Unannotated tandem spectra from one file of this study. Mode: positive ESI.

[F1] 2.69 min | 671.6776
strong (>30%): 271.3122
medium (5-30%): 270.3059 289.3227 259.3124
weak (<5%): 609.6343 288.3163

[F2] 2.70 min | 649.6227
strong (>30%): 649.6231

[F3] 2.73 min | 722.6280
strong (>30%): 74.0965
weak (<5%): 220.6880 406.1940 110.1082 135.3326 114.5294

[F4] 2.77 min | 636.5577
strong (>30%): 636.5582
weak (<5%): 344.3198 332.3199 366.3028

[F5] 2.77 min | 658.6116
strong (>30%): 304.2781 327.2262 625.7594 656.5142 125.0706 185.1976

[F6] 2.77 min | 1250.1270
strong (>30%): 636.5586

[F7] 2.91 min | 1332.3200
strong (>30%): 677.6541
weak (<5%): 678.6609 676.6461

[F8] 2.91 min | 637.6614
strong (>30%): 271.3122
medium (5-30%): 289.3227 259.3123

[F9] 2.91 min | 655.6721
strong (>30%): 271.3123
medium (5-30%): 289.3228 259.3123

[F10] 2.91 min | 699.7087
strong (>30%): 271.3123
medium (5-30%): 289.3228 270.3058 259.3123
weak (<5%): 637.6634

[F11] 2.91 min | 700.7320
strong (>30%): 271.3123
medium (5-30%): 289.3230 272.3159 259.3123
weak (<5%): 270.3068 290.3244

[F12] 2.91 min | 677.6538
strong (>30%): 677.6540

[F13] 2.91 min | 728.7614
strong (>30%): 74.0965
medium (5-30%): 271.3124
weak (<5%): 289.3232

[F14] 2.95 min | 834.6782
strong (>30%): 834.6788
weak (<5%): 184.0731 413.1369 459.7749 764.5825

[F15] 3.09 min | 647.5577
strong (>30%): 647.5574
weak (<5%): 622.5340 629.8477 69.9209

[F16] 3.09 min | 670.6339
strong (>30%): 387.7411 667.3645 366.2513 556.0566

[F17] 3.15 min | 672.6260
strong (>30%): 672.6261

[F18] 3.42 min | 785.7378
strong (>30%): 218.7401
medium (5-30%): 325.7454 386.6377 62.9622 104.9839

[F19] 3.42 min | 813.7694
strong (>30%): 74.0964
medium (5-30%): 184.0732

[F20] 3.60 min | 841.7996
strong (>30%): 74.0964

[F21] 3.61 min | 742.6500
strong (>30%): 220.6859 220.6645 566.3615 318.3888 64.8442 64.8404

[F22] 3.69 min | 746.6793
strong (>30%): 74.0965

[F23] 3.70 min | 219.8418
strong (>30%): 87.8249 91.9781 111.4390 90.1250 168.5687 90.8449 114.8708

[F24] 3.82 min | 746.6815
strong (>30%): 220.7269 245.6913 175.6246 78.2294 203.5510 102.8500 66.3259 64.0462 67.6384

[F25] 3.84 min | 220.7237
strong (>30%): 215.0253 214.9990
medium (5-30%): 79.4858 171.3933 69.0956 60.6609 66.8492

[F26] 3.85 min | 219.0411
strong (>30%): 141.0008 93.9263 140.8225

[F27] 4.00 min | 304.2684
strong (>30%): 113.0592 240.1359 95.9091 140.0900 102.0653

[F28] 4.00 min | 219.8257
strong (>30%): 121.9566 89.5483 99.0002 100.4157 63.2000 77.1793

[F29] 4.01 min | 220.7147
strong (>30%): 89.7205 210.0867 73.4904

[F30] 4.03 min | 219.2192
strong (>30%): 141.0005 95.0493
medium (5-30%): 105.0451 82.9451
